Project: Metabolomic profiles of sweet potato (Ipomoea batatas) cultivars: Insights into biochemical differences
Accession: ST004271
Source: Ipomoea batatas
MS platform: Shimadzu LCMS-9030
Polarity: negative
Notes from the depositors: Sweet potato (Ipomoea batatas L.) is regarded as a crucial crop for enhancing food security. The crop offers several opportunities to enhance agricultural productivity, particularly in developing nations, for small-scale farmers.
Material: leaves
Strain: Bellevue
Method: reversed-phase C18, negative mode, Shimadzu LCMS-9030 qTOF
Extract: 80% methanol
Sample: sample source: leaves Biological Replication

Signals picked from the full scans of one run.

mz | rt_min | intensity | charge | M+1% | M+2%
626.4577 | 3.71 | 1.2e3 | 3 | 151 | -
360.0810 | 3.71 | 8.1e2 | - | - | -
641.1531 | 3.72 | 2.2e3 | 1 | 45 | -
626.9285 | 3.72 | 2.1e3 | 2 | 43 | -
626.7219 | 3.72 | 1.6e3 | - | - | -
626.8746 | 3.72 | 1.5e3 | - | - | -
626.8428 | 3.72 | 1.5e3 | 2 | 92 | -
625.9992 | 3.72 | 2.4e3 | 3 | 103 | -
694.1347 | 3.72 | 1.4e3 | - | - | -
931.2472 | 3.72 | 1.1e3 | - | - | -
626.3708 | 3.72 | 1.0e3 | - | - | -
526.1229 | 3.72 | 2.4e3 | - | - | -
626.0451 | 3.72 | 2.4e3 | - | - | -
626.8132 | 3.72 | 1.5e3 | 2 | 90 | -
626.7263 | 3.72 | 1.5e3 | - | - | -
625.4788 | 3.72 | 1.4e3 | - | - | -
626.6953 | 3.72 | 1.1e3 | - | - | -
432.1964 | 3.72 | 9.8e2 | - | - | -
961.2285 | 3.73 | 2.8e3 | 1 | 59 | -
626.0179 | 3.73 | 2.6e3 | - | - | -
625.8528 | 3.73 | 1.8e3 | - | - | -
625.5405 | 3.73 | 1.2e3 | - | - | -
626.4281 | 3.73 | 1.8e3 | 1 | 50 | -
715.1388 | 3.73 | 9.7e2 | - | - | -
663.1180 | 3.73 | 2.8e3 | - | - | -
596.0808 | 3.73 | 2.7e3 | 1 | 44 | -
625.5588 | 3.73 | 1.3e3 | - | - | -
543.0464 | 3.73 | 8.5e2 | - | - | -
629.0630 | 3.74 | 1.8e3 | - | - | -
526.6253 | 3.74 | 1.6e3 | 2 | 45 | -
441.1417 | 3.74 | 9.4e2 | - | - | -
625.8381 | 3.74 | 1.6e3 | - | - | -
485.1317 | 3.74 | 1.3e3 | - | - | -
613.1576 | 3.75 | 3.4e3 | 1 | 42 | -
635.1635 | 3.75 | 2.5e3 | 1 | 43 | -
542.1375 | 3.75 | 2.5e3 | 2 | 57 | -
980.2744 | 3.75 | 2.4e3 | - | - | -
471.1519 | 3.75 | 2.0e3 | 1 | 31 | -
625.7403 | 3.75 | 1.9e3 | - | - | -
713.1520 | 3.75 | 1.7e3 | - | - | -
625.7944 | 3.75 | 1.7e3 | - | - | -
565.1306 | 3.75 | 1.3e3 | - | - | -
437.2041 | 3.75 | 1.1e3 | - | - | -
625.6591 | 3.75 | 1.1e3 | - | - | -
697.1701 | 3.75 | 9.3e2 | - | - | -
514.6147 | 3.75 | 9.3e2 | - | - | -
357.2146 | 3.75 | 8.5e2 | - | - | -
939.2435 | 3.75 | 2.9e3 | 1 | 51 | 33
498.1200 | 3.75 | 2.5e3 | 1 | 41 | -
787.1753 | 3.75 | 2.3e3 | 1 | 51 | -
679.1872 | 3.75 | 2.1e3 | - | - | -
573.0567 | 3.75 | 1.9e3 | - | - | -
429.1411 | 3.75 | 1.7e3 | - | - | -
451.1041 | 3.75 | 1.7e3 | - | - | -
755.2047 | 3.75 | 1.4e3 | - | - | -
543.1329 | 3.75 | 1.4e3 | - | - | -
449.1099 | 3.75 | 1.3e3 | - | - | -
977.2102 | 3.75 | 1.2e3 | - | - | -
490.1233 | 3.75 | 1.1e3 | - | - | -
853.2196 | 3.75 | 1.1e3 | - | - | -
563.2370 | 3.76 | 1.5e3 | - | - | -
477.1049 | 3.76 | 1.2e3 | - | - | -
383.1389 | 3.76 | 3.1e3 | 1 | 17 | -
555.1403 | 3.76 | 2.0e3 | 2 | 58 | -
514.1118 | 3.76 | 1.8e3 | - | - | -
773.1877 | 3.76 | 1.7e3 | 2 | 63 | -
539.1308 | 3.76 | 1.4e3 | - | - | -
817.2192 | 3.76 | 1.2e3 | - | - | -
425.1130 | 3.76 | 1.1e3 | - | - | -
461.1673 | 3.76 | 3.0e3 | - | - | -
570.1498 | 3.76 | 2.1e3 | 2 | 69 | -
554.1367 | 3.76 | 2.1e3 | 2 | 63 | -
694.1461 | 3.76 | 8.9e2 | - | - | -
427.1824 | 3.77 | 3.2e3 | 1 | 22 | -
983.2687 | 3.77 | 2.8e3 | - | - | -
819.2172 | 3.77 | 2.5e3 | - | - | -
678.1765 | 3.77 | 1.7e3 | - | - | -
857.2199 | 3.77 | 1.6e3 | - | - | -
763.2113 | 3.77 | 2.3e3 | 1 | 51 | -
514.9132 | 3.78 | 1.0e3 | - | - | -
516.5564 | 3.78 | 2.7e3 | 2 | 65 | -
517.2348 | 3.78 | 2.5e3 | - | - | -
883.2330 | 3.78 | 2.0e3 | 1 | 63 | -
516.3669 | 3.79 | 2.2e3 | - | - | -
516.4235 | 3.79 | 1.3e3 | 2 | 91 | -
516.8409 | 3.79 | 2.2e3 | 2 | 43 | -
516.3959 | 3.79 | 2.9e3 | 2 | 50 | -
515.9660 | 3.80 | 3.2e3 | - | - | -
516.6368 | 3.80 | 3.1e3 | 1 | 51 | -
357.1199 | 3.80 | 1.2e3 | - | - | -
517.5153 | 3.80 | 1.2e3 | - | - | -
512.6831 | 3.80 | 8.8e2 | - | - | -
135.0449 | 3.80 | 1.5e3 | - | - | -
335.0776 | 3.80 | 1.5e3 | - | - | -
179.0349 | 3.80 | 1.4e3 | - | - | -
516.7172 | 3.80 | 3.0e3 | - | - | -
516.6923 | 3.80 | 2.7e3 | - | - | -
516.8745 | 3.80 | 1.8e3 | - | - | -
517.5955 | 3.80 | 1.8e3 | - | - | -
517.7317 | 3.80 | 1.6e3 | - | - | -
517.3200 | 3.80 | 8.3e2 | - | - | -
516.8057 | 3.81 | 2.9e3 | - | - | -
516.7745 | 3.81 | 2.6e3 | - | - | -
516.3436 | 3.81 | 2.4e3 | - | - | -
515.5336 | 3.81 | 2.1e3 | - | - | -
516.6150 | 3.81 | 3.4e3 | 1 | 35 | 31
515.9956 | 3.81 | 2.8e3 | 2 | 91 | -
515.8850 | 3.81 | 2.8e3 | - | - | -
516.0470 | 3.81 | 2.7e3 | - | - | -
515.8351 | 3.81 | 3.0e3 | - | - | -
515.9434 | 3.81 | 1.8e3 | - | - | -
511.0873 | 3.81 | 8.5e2 | - | - | -
515.7834 | 3.82 | 2.8e3 | - | - | -
516.0785 | 3.82 | 2.1e3 | - | - | -
257.0566 | 3.82 | 1.8e3 | 2 | 35 | -
517.7601 | 3.82 | 1.3e3 | - | - | -
615.0957 | 3.82 | 1.1e3 | - | - | -
518.2751 | 3.82 | 9.2e2 | - | - | -
515.5694 | 3.82 | 2.9e3 | - | - | -
517.6734 | 3.82 | 1.6e3 | - | - | -
984.2920 | 3.83 | 3.3e3 | 1 | 53 | -
451.0915 | 3.83 | 1.8e3 | 1 | 28 | -
517.0915 | 3.83 | 1.7e3 | - | - | -
516.9564 | 3.83 | 1.4e3 | 3 | 89 | -
518.0747 | 3.83 | 1.1e3 | - | - | -
614.0972 | 3.83 | 2.8e3 | - | - | -
899.1247 | 3.84 | 3.1e3 | 1 | 40 | -
899.2750 | 3.84 | 1.2e3 | - | - | -
418.1667 | 3.84 | 8.2e2 | - | - | -
565.2509 | 3.84 | 1.3e3 | - | - | -
639.1586 | 3.84 | 9.2e2 | - | - | -
847.2498 | 3.84 | 8.1e2 | - | - | -
515.8600 | 3.84 | 3.2e3 | - | - | -
597.1024 | 3.84 | 2.9e3 | 1 | 33 | -
823.2381 | 3.84 | 1.7e3 | - | - | -
381.9961 | 3.84 | 1.6e3 | - | - | -
805.1981 | 3.84 | 1.5e3 | - | - | -
301.0354 | 3.84 | 1.5e3 | - | - | -
571.1405 | 3.84 | 1.4e3 | - | - | -
395.1500 | 3.84 | 1.1e3 | - | - | -
927.2633 | 3.84 | 9.3e2 | - | - | -
517.2677 | 3.85 | 2.0e3 | - | - | -
981.2673 | 3.85 | 1.6e3 | - | - | -
515.3695 | 3.85 | 1.6e3 | - | - | -
518.0257 | 3.85 | 1.1e3 | - | - | -
434.2123 | 3.85 | 1.0e3 | - | - | -
517.7853 | 3.85 | 9.5e2 | - | - | -
514.9508 | 3.85 | 9.2e2 | - | - | -
516.5874 | 3.86 | 3.0e3 | - | - | -
516.7442 | 3.86 | 3.0e3 | - | - | -
513.1050 | 3.86 | 2.6e3 | - | - | -
513.2034 | 3.86 | 1.9e3 | - | - | -
415.1285 | 3.86 | 8.8e2 | - | - | -
382.9921 | 3.86 | 8.1e2 | - | - | -
517.3711 | 3.86 | 8.1e2 | - | - | -
701.1396 | 3.86 | 8.1e2 | - | - | -
822.2359 | 3.86 | 2.3e3 | - | - | -
519.2436 | 3.86 | 1.8e3 | - | - | -
558.0658 | 3.86 | 1.7e3 | - | - | -
535.1107 | 3.86 | 1.4e3 | - | - | -
517.5576 | 3.86 | 1.3e3 | - | - | -
555.1422 | 3.86 | 1.0e3 | - | - | -
499.1467 | 3.86 | 9.1e2 | - | - | -
601.1483 | 3.86 | 8.2e2 | - | - | -
599.1455 | 3.86 | 2.9e3 | - | - | -
981.2254 | 3.86 | 1.7e3 | - | - | -
516.4448 | 3.86 | 1.6e3 | - | - | -
993.2341 | 3.86 | 1.4e3 | - | - | -
518.6478 | 3.86 | 1.1e3 | - | - | -
845.0890 | 3.86 | 8.9e2 | - | - | -
515.4859 | 3.87 | 3.2e3 | - | - | -
516.4736 | 3.87 | 2.7e3 | 1 | 33 | 17
627.1724 | 3.87 | 1.5e3 | - | - | -
478.1079 | 3.87 | 1.2e3 | - | - | -
694.1527 | 3.87 | 8.8e2 | - | - | -
977.2294 | 3.87 | 8.5e2 | - | - | -
516.5293 | 3.87 | 1.9e3 | - | - | -
469.1703 | 3.87 | 1.7e3 | - | - | -
516.9862 | 3.87 | 1.4e3 | 2 | 64 | -
927.1867 | 3.87 | 1.6e3 | 1 | 59 | -
994.2371 | 3.87 | 9.0e2 | - | - | -
513.1613 | 3.88 | 2.3e3 | - | - | -
517.2052 | 3.88 | 1.7e3 | - | - | -
516.0285 | 3.88 | 1.6e3 | - | - | -
173.0454 | 3.88 | 1.4e3 | - | - | -
439.1830 | 3.88 | 1.3e3 | - | - | -
517.8095 | 3.88 | 1.2e3 | - | - | -
600.1488 | 3.88 | 9.9e2 | - | - | -
967.2925 | 3.88 | 1.3e3 | - | - | -
518.2146 | 3.88 | 1.1e3 | - | - | -
518.6155 | 3.88 | 1.0e3 | - | - | -
518.2469 | 3.88 | 1.1e3 | - | - | -
511.1848 | 3.88 | 9.5e2 | - | - | -
514.6151 | 3.88 | 9.1e2 | - | - | -
515.7327 | 3.89 | 3.1e3 | - | - | -
514.9576 | 3.89 | 1.2e3 | - | - | -
516.3139 | 3.89 | 2.4e3 | 1 | 28 | -
516.6148 | 3.89 | 2.3e3 | - | - | -
519.1288 | 3.89 | 2.0e3 | - | - | -
221.0855 | 3.89 | 1.2e3 | - | - | -
609.2780 | 3.89 | 1.1e3 | - | - | -
609.3015 | 3.89 | 9.7e2 | - | - | -
512.1004 | 3.89 | 8.9e2 | - | - | -
474.1132 | 3.90 | 2.2e3 | - | - | -
519.2334 | 3.90 | 1.0e3 | - | - | -
517.7033 | 3.90 | 1.6e3 | - | - | -
693.1492 | 3.90 | 2.7e3 | - | - | -
991.2439 | 3.90 | 1.1e3 | - | - | -
553.0879 | 3.90 | 9.0e2 | - | - | -
605.1186 | 3.90 | 8.8e2 | - | - | -
435.2238 | 3.91 | 1.4e3 | - | - | -
531.0689 | 3.91 | 9.3e2 | - | - | -
562.1353 | 3.91 | 2.0e3 | - | - | -
805.1743 | 3.91 | 1.3e3 | - | - | -
367.1067 | 3.91 | 3.3e3 | 1 | 19 | -
516.2351 | 3.91 | 3.1e3 | - | - | -
611.1187 | 3.91 | 1.1e3 | - | - | -
545.1308 | 3.91 | 1.0e3 | - | - | -
515.6834 | 3.92 | 3.0e3 | - | - | -
463.2103 | 3.92 | 1.8e3 | - | - | -
519.1929 | 3.92 | 1.7e3 | 1 | 51 | -
870.1905 | 3.92 | 9.7e2 | - | - | -
463.2552 | 3.93 | 3.2e3 | 1 | 34 | -
963.2438 | 3.93 | 2.6e3 | 1 | 43 | -
509.0886 | 3.93 | 2.6e3 | - | - | -
377.1822 | 3.93 | 1.3e3 | - | - | -
562.6375 | 3.93 | 1.3e3 | - | - | -
649.1768 | 3.93 | 8.6e2 | - | - | -
879.2055 | 3.93 | 8.1e2 | - | - | -
357.1556 | 3.93 | 8.1e2 | - | - | -
515.0190 | 3.93 | 1.7e3 | - | - | -
885.2482 | 3.93 | 1.4e3 | 1 | 56 | -
679.1768 | 3.93 | 1.3e3 | - | - | -
515.5495 | 3.93 | 1.2e3 | - | - | -
821.1086 | 3.93 | 8.8e2 | - | - | -
514.9884 | 3.93 | 9.7e2 | - | - | -
509.2241 | 3.93 | 9.2e2 | - | - | -
457.1715 | 3.93 | 8.6e2 | - | - | -
516.2088 | 3.93 | 8.3e2 | - | - | -
787.1750 | 3.94 | 2.5e3 | - | - | -
907.2311 | 3.94 | 1.2e3 | - | - | -
881.1272 | 3.94 | 1.1e3 | - | - | -
510.0925 | 3.94 | 9.1e2 | - | - | -
467.0969 | 3.94 | 8.9e2 | - | - | -
739.2457 | 3.94 | 1.4e3 | 1 | 46 | -
487.1265 | 3.94 | 1.4e3 | - | - | -
869.1861 | 3.94 | 1.3e3 | - | - | -
511.0902 | 3.94 | 1.2e3 | - | - | -
627.1093 | 3.94 | 1.1e3 | - | - | -
955.1840 | 3.94 | 1.1e3 | - | - | -
337.1508 | 3.94 | 1.1e3 | - | - | -
343.1076 | 3.94 | 1.1e3 | - | - | -
304.9798 | 3.94 | 3.4e3 | 1 | 22 | -
503.1216 | 3.94 | 3.2e3 | 1 | 28 | -
305.1069 | 3.94 | 2.3e3 | 1 | 26 | -
221.0666 | 3.94 | 9.0e2 | - | - | -
694.1509 | 3.94 | 8.8e2 | - | - | -
475.2194 | 3.95 | 2.6e3 | - | - | -
697.1691 | 3.95 | 1.3e3 | - | - | -
661.1584 | 3.95 | 1.2e3 | - | - | -
526.1118 | 3.95 | 1.1e3 | - | - | -
871.2282 | 3.95 | 1.1e3 | - | - | -
329.1248 | 3.95 | 1.6e3 | - | - | -
863.1707 | 3.95 | 1.2e3 | - | - | -
788.1781 | 3.95 | 1.1e3 | - | - | -
542.1319 | 3.95 | 8.2e2 | - | - | -
563.1793 | 3.95 | 1.2e3 | - | - | -
715.2266 | 3.95 | 8.8e2 | - | - | -
515.7344 | 3.96 | 1.8e3 | - | - | -
449.0995 | 3.96 | 1.6e3 | - | - | -
516.3328 | 3.96 | 1.2e3 | - | - | -
373.1459 | 3.96 | 8.2e2 | - | - | -
161.0244 | 3.96 | 3.0e3 | - | - | -
725.2116 | 3.96 | 3.0e3 | 1 | 47 | 24
465.1447 | 3.96 | 2.6e3 | 1 | 23 | -
451.1039 | 3.96 | 2.3e3 | 1 | 29 | -
364.9977 | 3.96 | 2.3e3 | - | - | -
561.1997 | 3.96 | 1.5e3 | - | - | -
515.6643 | 3.96 | 1.1e3 | - | - | -
547.1119 | 3.96 | 8.6e2 | - | - | -
417.1769 | 3.96 | 8.3e2 | - | - | -
449.2038 | 3.96 | 8.1e2 | - | - | -
725.2094 | 3.97 | 2.8e3 | 1 | 51 | -
133.0292 | 3.97 | 2.5e3 | - | - | -
583.1107 | 3.97 | 1.7e3 | - | - | -
539.2344 | 3.97 | 8.2e2 | - | - | -
387.1110 | 3.97 | 1.9e3 | 1 | 28 | -
134.0365 | 3.97 | 1.6e3 | - | - | -
824.2191 | 3.97 | 1.4e3 | - | - | -
515.7478 | 3.97 | 1.1e3 | - | - | -
977.2388 | 3.97 | 9.4e2 | - | - | -
693.2798 | 3.97 | 1.3e3 | - | - | -
516.0645 | 3.97 | 1.3e3 | - | - | -
259.0249 | 3.97 | 1.3e3 | - | - | -
441.1427 | 3.97 | 8.9e2 | - | - | -
551.2059 | 3.98 | 1.1e3 | - | - | -
455.1962 | 3.98 | 1.1e3 | - | - | -
669.1841 | 3.98 | 9.8e2 | - | - | -
429.1441 | 3.98 | 8.2e2 | - | - | -
515.5045 | 3.98 | 1.5e3 | - | - | -
583.2088 | 3.98 | 1.3e3 | - | - | -
515.7970 | 3.98 | 1.3e3 | - | - | -
515.8990 | 3.98 | 1.3e3 | - | - | -
264.0991 | 3.98 | 1.1e3 | - | - | -
333.1553 | 3.98 | 9.3e2 | - | - | -
981.2706 | 3.98 | 8.3e2 | - | - | -
693.1043 | 3.98 | 8.1e2 | - | - | -
449.1497 | 3.98 | 1.7e3 | 1 | 34 | -
491.1190 | 3.98 | 1.6e3 | - | - | -
514.9993 | 3.98 | 1.6e3 | 3 | 55 | -
506.2703 | 3.98 | 1.4e3 | - | - | -
407.1927 | 3.98 | 1.3e3 | - | - | -
623.1615 | 3.98 | 1.2e3 | - | - | -
584.0897 | 3.98 | 1.1e3 | - | - | -
561.1576 | 3.98 | 8.4e2 | - | - | -
823.2158 | 3.99 | 3.1e3 | - | - | -
195.0555 | 3.99 | 2.3e3 | - | - | -
515.3508 | 3.99 | 1.3e3 | - | - | -
515.7855 | 3.99 | 1.2e3 | - | - | -
515.4147 | 3.99 | 1.2e3 | - | - | -
516.2591 | 3.99 | 2.5e3 | - | - | -
781.2045 | 3.99 | 1.9e3 | 1 | 39 | -
515.4769 | 3.99 | 1.8e3 | - | - | -
515.6762 | 3.99 | 1.4e3 | - | - | -
415.1533 | 3.99 | 1.3e3 | - | - | -
451.0708 | 3.99 | 1.1e3 | - | - | -
516.2353 | 4.00 | 2.3e3 | - | - | -
739.1362 | 4.00 | 1.4e3 | - | - | -
515.7763 | 4.00 | 1.4e3 | - | - | -
511.1789 | 4.00 | 1.1e3 | - | - | -
265.0754 | 4.00 | 3.1e3 | - | - | -
707.1630 | 4.00 | 2.8e3 | 1 | 50 | -
335.0347 | 4.00 | 2.7e3 | 1 | 22 | -
411.1333 | 4.00 | 1.9e3 | - | - | -
560.1508 | 4.00 | 1.5e3 | - | - | -
534.0978 | 4.00 | 1.3e3 | - | - | -
514.9920 | 4.00 | 9.8e2 | - | - | -
515.0556 | 4.00 | 8.4e2 | - | - | -
507.1880 | 4.00 | 2.2e3 | 1 | 35 | -
671.2009 | 4.00 | 2.0e3 | 1 | 56 | -
193.1477 | 4.00 | 1.7e3 | - | - | -
607.2061 | 4.00 | 1.7e3 | - | - | -
672.1242 | 4.01 | 2.8e3 | - | - | -
490.1086 | 4.01 | 2.4e3 | - | - | -
538.1060 | 4.01 | 1.9e3 | - | - | -
516.0182 | 4.01 | 1.6e3 | - | - | -
527.0504 | 4.01 | 1.3e3 | - | - | -
300.0279 | 4.01 | 1.1e3 | - | - | -
999.2793 | 4.01 | 1.1e3 | - | - | -
515.2277 | 4.01 | 1.0e3 | 2 | 94 | -
847.3486 | 4.01 | 8.8e2 | - | - | -
509.1681 | 4.01 | 1.9e3 | - | - | -
516.0517 | 4.01 | 1.6e3 | - | - | -
516.2792 | 4.01 | 1.6e3 | - | - | -
553.1939 | 4.01 | 1.3e3 | - | - | -
629.1917 | 4.01 | 1.3e3 | - | - | -
699.1356 | 4.01 | 1.1e3 | - | - | -
515.3842 | 4.01 | 1.0e3 | - | - | -
621.1473 | 4.01 | 9.2e2 | - | - | -
597.2208 | 4.02 | 2.5e3 | 1 | 37 | -
512.2230 | 4.02 | 1.2e3 | - | - | -
515.6720 | 4.02 | 1.1e3 | - | - | -
558.0651 | 4.02 | 1.1e3 | - | - | -
709.1788 | 4.02 | 2.1e3 | - | - | -
679.2633 | 4.02 | 2.0e3 | 1 | 44 | -
349.1510 | 4.02 | 1.7e3 | - | - | -
487.3067 | 4.02 | 1.2e3 | - | - | -
579.1368 | 4.02 | 1.1e3 | - | - | -
515.9608 | 4.02 | 9.9e2 | - | - | -
432.1401 | 4.02 | 9.4e2 | - | - | -
497.3358 | 4.03 | 3.4e3 | 1 | 32 | -
439.1617 | 4.03 | 3.0e3 | - | - | -
505.2099 | 4.03 | 2.1e3 | - | - | -
547.2413 | 4.03 | 2.0e3 | - | - | -
551.2132 | 4.03 | 1.9e3 | - | - | -
611.1783 | 4.03 | 1.8e3 | - | - | -
547.1465 | 4.03 | 1.7e3 | - | - | -
673.1230 | 4.03 | 1.5e3 | - | - | -
345.1095 | 4.03 | 1.4e3 | - | - | -
665.1687 | 4.03 | 1.1e3 | - | - | -
432.1834 | 4.03 | 1.1e3 | - | - | -
596.1648 | 4.03 | 1.1e3 | - | - | -
541.1931 | 4.03 | 1.0e3 | - | - | -
557.0624 | 4.03 | 3.4e3 | - | - | -
515.9844 | 4.03 | 9.4e2 | - | - | -
451.1647 | 4.03 | 3.0e3 | 1 | 28 | -
329.1163 | 4.03 | 1.3e3 | - | - | -
515.3637 | 4.03 | 1.3e3 | - | - | -
520.1201 | 4.03 | 1.3e3 | - | - | -
475.1230 | 4.03 | 1.1e3 | - | - | -
338.0733 | 4.03 | 1.0e3 | - | - | -
281.1397 | 4.04 | 2.7e3 | 1 | 19 | -
515.6241 | 4.04 | 1.9e3 | - | - | -
841.2582 | 4.04 | 1.6e3 | 1 | 53 | -
239.1292 | 4.04 | 1.4e3 | - | - | -
516.0080 | 4.04 | 1.3e3 | - | - | -
745.2616 | 4.04 | 8.8e2 | - | - | -
547.2316 | 4.04 | 3.0e3 | - | - | -
549.2521 | 4.04 | 2.9e3 | - | - | -
515.5939 | 4.04 | 9.2e2 | - | - | -
